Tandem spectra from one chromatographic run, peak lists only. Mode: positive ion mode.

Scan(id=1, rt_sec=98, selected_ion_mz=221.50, data=[(221.50,999),(205.51,25),(202.13,147),(202.04,548),(196.73,96),(196.64,324),(196.57,98),(184.04,28),(176.10,23),(112.98,22),(103.36,23),(87.40,54),(83.00,54),(77.93,23),(73.58,92),(53.24,24)])

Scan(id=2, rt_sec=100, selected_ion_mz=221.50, data=[(221.50,999),(202.13,135),(202.04,580),(201.96,162),(196.72,100),(196.64,324),(196.56,88),(154.29,26),(110.91,26),(99.51,28),(98.07,22),(87.40,69),(83.00,54),(73.58,127)])

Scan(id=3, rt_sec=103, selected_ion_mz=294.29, data=[(294.26,322),(250.43,27),(233.62,24),(221.51,999),(202.13,168),(202.05,565),(196.72,124),(196.64,322),(196.56,100),(190.64,23),(183.95,32),(162.05,22),(145.15,21),(116.54,29),(115.90,25),(93.28,27),(87.40,77),(83.00,65),(82.17,26),(76.97,25)])

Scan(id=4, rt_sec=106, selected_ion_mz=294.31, data=[(294.30,393),(225.09,24),(221.54,31),(221.49,999),(202.04,597),(197.93,24),(196.72,110),(196.64,325),(196.56,106),(183.95,45),(144.15,23),(96.37,26),(87.40,82),(83.00,60),(73.58,163),(73.57,62)])

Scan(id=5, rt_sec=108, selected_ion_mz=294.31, data=[(294.35,36),(294.31,481),(221.51,999),(221.48,27),(202.13,151),(202.04,563),(201.96,147),(196.72,89),(196.69,62),(196.64,330),(196.59,79),(196.56,107),(190.29,27),(184.01,37),(183.79,37),(140.90,28),(114.92,27),(87.42,39),(87.41,26),(87.40,67),(83.00,57),(73.58,156)])

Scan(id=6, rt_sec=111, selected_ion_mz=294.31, data=[(294.31,385),(221.50,999),(204.59,27),(202.04,559),(201.96,132),(196.72,97),(196.64,306),(196.56,93),(184.00,27),(157.86,23),(140.85,29),(138.97,24),(122.99,21),(105.51,29),(87.40,43),(87.37,38),(87.10,21),(83.01,66),(73.58,108)])

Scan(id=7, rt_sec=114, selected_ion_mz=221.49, data=[(221.48,999),(221.11,26),(202.13,164),(202.05,556),(201.96,159),(196.72,100),(196.69,55),(196.64,339),(196.59,85),(196.56,104),(183.21,27),(152.22,31),(121.47,26),(88.53,28),(87.42,27),(87.40,71),(87.37,30),(83.00,58),(73.58,180),(62.78,25),(60.22,25),(59.49,28)])

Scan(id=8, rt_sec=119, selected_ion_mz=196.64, data=[(196.79,90),(196.72,324),(196.69,126),(196.64,999),(196.59,229),(196.56,304),(193.52,73),(188.47,89),(184.00,80),(183.93,94),(165.00,74),(111.75,75),(97.14,79),(87.40,229),(87.38,79),(83.63,74),(83.00,137),(78.42,71),(73.58,345),(73.57,259),(55.37,520),(54.03,75)])

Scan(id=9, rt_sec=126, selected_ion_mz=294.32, data=[(294.32,426),(250.39,28),(221.49,999),(203.81,25),(202.05,586),(196.80,35),(196.72,85),(196.64,298),(196.56,117),(144.78,27),(109.60,27),(87.40,78),(83.00,52),(73.58,123),(71.29,23)])

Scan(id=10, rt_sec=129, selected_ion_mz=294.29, data=[(294.37,35),(294.31,466),(294.26,43),(247.85,26),(226.62,26),(221.48,999),(202.13,152),(202.04,579),(201.96,150),(196.72,93),(196.69,59),(196.64,337),(196.59,72),(196.56,111),(184.07,33),(184.00,39),(179.86,27),(110.86,27),(87.42,33),(87.40,74),(83.00,67),(73.58,160)])

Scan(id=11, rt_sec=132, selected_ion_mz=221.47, data=[(221.47,999),(202.04,576),(196.72,104),(196.64,362),(196.56,94),(183.21,27),(106.28,27),(87.40,77),(83.00,70),(76.87,23),(73.58,141),(64.89,25),(55.08,22),(52.54,25)])

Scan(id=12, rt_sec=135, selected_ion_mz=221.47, data=[(221.47,999),(202.13,153),(202.04,570),(201.96,165),(201.70,31),(196.74,30),(196.72,86),(196.69,71),(196.68,45),(196.64,338),(196.59,73),(196.56,97),(196.54,30),(196.51,37),(183.93,27),(130.11,32),(87.41,29),(87.40,75),(87.37,34),(83.00,48),(73.59,114),(73.58,93)])

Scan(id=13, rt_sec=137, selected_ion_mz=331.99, data=[(331.99,182),(303.60,26),(294.33,458),(241.19,24),(221.50,46),(221.47,999),(221.45,31),(202.13,175),(202.05,560),(201.96,159),(196.72,107),(196.69,49),(196.64,345),(196.59,80),(196.56,101),(196.54,41),(124.88,27),(120.70,29),(88.25,28),(87.42,32),(87.40,66),(83.00,57)])

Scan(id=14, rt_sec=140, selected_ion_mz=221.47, data=[(221.47,999),(202.05,575),(196.72,111),(196.64,334),(196.56,107),(183.57,28),(151.99,25),(121.01,23),(119.83,26),(116.23,29),(95.06,30),(87.40,59),(83.00,58),(73.59,116)])

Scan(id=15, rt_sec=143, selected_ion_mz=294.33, data=[(294.33,487),(221.49,999),(202.05,561),(201.97,141),(196.72,93),(196.64,309),(196.57,102),(185.46,25),(167.85,19),(159.11,23),(131.94,25),(125.05,24),(87.40,56),(82.99,56),(82.52,24),(73.58,158),(70.95,21)])

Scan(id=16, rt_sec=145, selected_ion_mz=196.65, data=[(196.72,358),(196.69,118),(196.64,999),(196.59,240),(196.56,320),(196.54,80),(183.94,78),(183.36,84),(183.22,79),(127.05,69),(116.96,70),(112.10,72),(87.40,185),(87.37,108),(84.13,75),(83.00,152),(73.58,360),(73.58,135),(73.57,104),(62.44,75),(56.74,78),(55.37,537)])

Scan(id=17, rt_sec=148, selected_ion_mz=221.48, data=[(221.47,999),(202.13,165),(202.10,28),(202.05,569),(201.97,157),(196.72,87),(196.69,71),(196.65,324),(196.60,75),(196.57,116),(196.55,32),(196.49,29),(184.02,39),(183.94,32),(177.93,26),(87.42,47),(87.40,74),(87.37,30),(83.00,62),(73.58,145),(69.49,25),(67.52,26)])

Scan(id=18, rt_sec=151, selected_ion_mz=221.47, data=[(221.48,999),(202.05,558),(196.72,100),(196.64,345),(196.56,109),(184.01,29),(173.94,24),(172.83,24),(129.27,30),(90.15,29),(87.40,72),(83.00,66),(73.58,117)])

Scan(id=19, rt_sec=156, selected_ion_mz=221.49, data=[(221.49,999),(221.46,26),(202.13,146),(202.05,575),(201.96,145),(196.72,104),(196.69,37),(196.64,340),(196.62,33),(196.59,100),(196.56,104),(183.30,27),(169.12,25),(122.47,33),(101.89,27),(87.42,45),(87.40,74),(87.37,32),(83.00,63),(73.58,145),(73.57,32),(56.19,28)])

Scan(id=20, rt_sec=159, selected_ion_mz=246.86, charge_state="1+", data=[(228.77,24),(221.49,999),(206.30,27),(202.05,573),(199.98,28),(196.73,106),(196.65,329),(196.57,101),(188.08,26),(183.94,41),(162.54,30),(90.10,29),(87.40,62),(82.99,60),(73.58,165),(69.00,23)])

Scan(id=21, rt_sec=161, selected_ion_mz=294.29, data=[(294.28,436),(221.50,999),(205.43,23),(202.05,564),(201.96,164),(198.65,23),(196.77,32),(196.72,105),(196.64,307),(196.56,116),(172.43,27),(121.98,33),(114.92,28),(87.40,70),(87.37,31),(83.00,63),(72.33,23)])

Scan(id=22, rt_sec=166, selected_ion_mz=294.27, data=[(294.24,462),(276.40,29),(221.50,999),(202.05,571),(201.97,176),(196.72,102),(196.64,310),(196.56,119),(183.92,34),(175.03,25),(140.85,29),(131.94,25),(89.02,21),(87.39,68),(83.00,49),(73.56,134)])

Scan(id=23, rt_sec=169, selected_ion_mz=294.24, data=[(294.24,458),(233.13,24),(221.51,999),(202.13,151),(202.05,579),(201.97,151),(196.74,28),(196.72,119),(196.69,47),(196.64,320),(196.59,66),(196.56,96),(167.52,28),(149.19,25),(148.52,24),(108.30,26),(87.42,30),(87.40,71),(83.00,56),(80.96,24),(73.56,140),(73.56,48)])

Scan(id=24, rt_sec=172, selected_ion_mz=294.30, data=[(294.27,390),(236.75,22),(221.50,999),(202.13,160),(202.04,570),(201.96,155),(196.80,34),(196.72,98),(196.64,328),(196.56,105),(192.68,27),(183.99,32),(183.55,27),(92.94,23),(87.40,84),(83.00,52),(74.50,28),(73.57,118)])

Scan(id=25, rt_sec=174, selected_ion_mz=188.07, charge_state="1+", data=[(183.99,80),(183.77,54),(183.12,59),(146.06,999),(144.08,114),(107.82,56),(104.44,57),(99.28,48),(90.14,82),(87.42,55),(87.40,123),(87.39,49),(87.39,49),(87.37,67),(83.00,139),(73.58,225),(73.57,202),(65.79,52),(60.98,53),(55.37,314),(53.34,49),(50.68,52)])

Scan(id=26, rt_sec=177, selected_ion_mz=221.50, data=[(221.51,42),(221.49,999),(221.45,25),(219.74,30),(202.13,163),(202.05,555),(202.03,72),(201.96,165),(201.95,26),(196.72,106),(196.69,43),(196.64,340),(196.59,79),(196.56,110),(196.48,27),(183.97,39),(183.90,36),(140.30,26),(117.91,26),(87.39,58),(83.00,55),(73.57,180)])

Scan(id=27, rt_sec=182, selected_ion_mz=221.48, data=[(221.52,33),(221.48,999),(202.21,34),(202.13,173),(202.05,557),(201.96,162),(201.54,29),(196.80,30),(196.72,98),(196.69,39),(196.64,338),(196.59,85),(196.56,90),(194.29,27),(182.75,26),(90.15,29),(87.42,38),(87.39,89),(83.00,66),(81.61,27),(73.59,157),(73.58,43)])

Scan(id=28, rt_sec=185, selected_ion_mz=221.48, data=[(221.46,999),(219.76,27),(202.21,34),(202.13,156),(202.05,556),(201.96,172),(196.77,31),(196.72,109),(196.69,59),(196.64,313),(196.59,78),(196.56,100),(186.77,25),(183.90,28),(183.53,29),(163.15,27),(151.77,27),(106.11,26),(87.40,66),(87.38,26),(82.99,66),(73.58,171)])

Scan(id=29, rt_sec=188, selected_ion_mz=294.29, data=[(294.31,312),(273.10,24),(231.96,24),(231.27,26),(221.47,999),(202.13,167),(202.05,565),(201.97,182),(196.72,107),(196.64,330),(196.56,96),(183.90,30),(117.83,21),(94.04,25),(87.40,82),(83.00,56),(73.92,24),(73.58,111)])

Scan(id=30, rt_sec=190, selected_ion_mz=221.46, data=[(221.47,999),(202.13,159),(202.05,590),(201.96,150),(201.88,27),(196.72,106),(196.64,339),(196.61,51),(196.59,55),(196.56,79),(185.27,27),(183.90,30),(149.57,27),(104.80,27),(104.40,26),(99.32,26),(87.40,73),(87.39,35),(87.37,36),(83.00,50),(73.58,159),(51.41,26)])

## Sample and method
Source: Actinomycetes
Study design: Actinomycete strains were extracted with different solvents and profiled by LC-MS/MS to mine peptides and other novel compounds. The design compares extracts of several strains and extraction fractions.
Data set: T ISH SEVEN STRAIN MODELLING
